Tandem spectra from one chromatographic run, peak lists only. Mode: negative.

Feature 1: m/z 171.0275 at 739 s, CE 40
89.0249	100

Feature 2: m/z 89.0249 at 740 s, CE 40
89.0249	100
58.0518	3
70.2923	3
53.0010	3
60.3842	3
53.0989	2

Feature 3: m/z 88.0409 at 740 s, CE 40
88.0409	100
62.8583	1
71.0137	1

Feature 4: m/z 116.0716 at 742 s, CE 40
116.0717	100
67.3013	1

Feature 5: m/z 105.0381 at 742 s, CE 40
76.0397	100
61.0204	43
105.0382	40
58.0288	7
60.0126	4
51.0773	2

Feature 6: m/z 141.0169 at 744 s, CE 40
59.0137	100

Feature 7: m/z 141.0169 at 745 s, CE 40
60.0170	100
59.0137	90

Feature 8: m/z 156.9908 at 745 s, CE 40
59.0137	100

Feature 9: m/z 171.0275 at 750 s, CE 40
89.0249	100

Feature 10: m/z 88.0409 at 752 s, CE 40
88.0408	100
85.0746	2
79.9101	1

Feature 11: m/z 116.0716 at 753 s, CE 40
116.0717	100
70.8114	2
82.5466	2
74.1688	2
60.8810	1
78.7443	1

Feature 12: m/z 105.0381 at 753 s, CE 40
76.0397	100
61.0204	55
105.0381	41
58.0289	5
60.0125	3
68.0941	3

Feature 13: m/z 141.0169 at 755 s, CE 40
59.0137	100

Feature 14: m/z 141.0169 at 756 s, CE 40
59.0137	100
60.0171	99

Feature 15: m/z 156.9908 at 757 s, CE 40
59.0137	100

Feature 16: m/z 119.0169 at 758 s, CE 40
70.0299	100
61.9882	47
77.9699	23
87.9169	19
70.0331	16

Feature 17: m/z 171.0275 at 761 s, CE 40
89.0249	100

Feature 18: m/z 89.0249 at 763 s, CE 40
89.0250	100
71.0137	3
50.1811	2
80.4256	2
70.4031	2
57.1990	2

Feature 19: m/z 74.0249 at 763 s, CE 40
74.0248	100
57.9933	4
71.2374	2
64.6442	1
59.7765	1
52.4380	1
53.8953	1
59.1512	1
52.5307	1
54.2462	1

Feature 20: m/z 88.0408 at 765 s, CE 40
88.0409	100
60.5914	2
83.8585	2
62.7757	2
79.3762	2
50.2430	2

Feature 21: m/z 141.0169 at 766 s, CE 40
59.0137	100

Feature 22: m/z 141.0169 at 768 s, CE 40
60.0171	100
59.0137	93

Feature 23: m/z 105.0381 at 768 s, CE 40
76.0397	100
61.0204	46
105.0380	45
60.0126	5
58.0288	4
84.0139	2

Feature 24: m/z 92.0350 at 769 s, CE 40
92.0351	100
54.7401	2
61.5584	2
66.1272	2

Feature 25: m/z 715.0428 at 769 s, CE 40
141.0170	100
59.0136	24
223.0198	2

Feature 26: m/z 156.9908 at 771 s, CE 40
59.0137	100

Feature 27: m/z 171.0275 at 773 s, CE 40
89.0249	100

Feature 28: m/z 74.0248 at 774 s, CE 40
74.0248	100
57.9931	3
50.4647	1

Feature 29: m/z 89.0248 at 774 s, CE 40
89.0249	100
58.9931	2
71.0138	2
53.9553	2

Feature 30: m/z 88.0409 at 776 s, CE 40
88.0408	100
65.7408	1
58.8804	1

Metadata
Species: Mus musculus
Mass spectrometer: Thermo Q Exactive Orbitrap
Extract: 80% methanol
Material: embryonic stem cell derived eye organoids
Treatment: none (no isotopic labeling)
Strain: Rx-GFP knock-in EB5 embryonic stem cell line
Genotype: wild type
Sample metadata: chromatography: HILIC; XBridge BEH Amide (100 x 3.0mm, 3.5um)
Title: Natural abundance of isotopic metabolite detection in mouse eye orgnaoids.
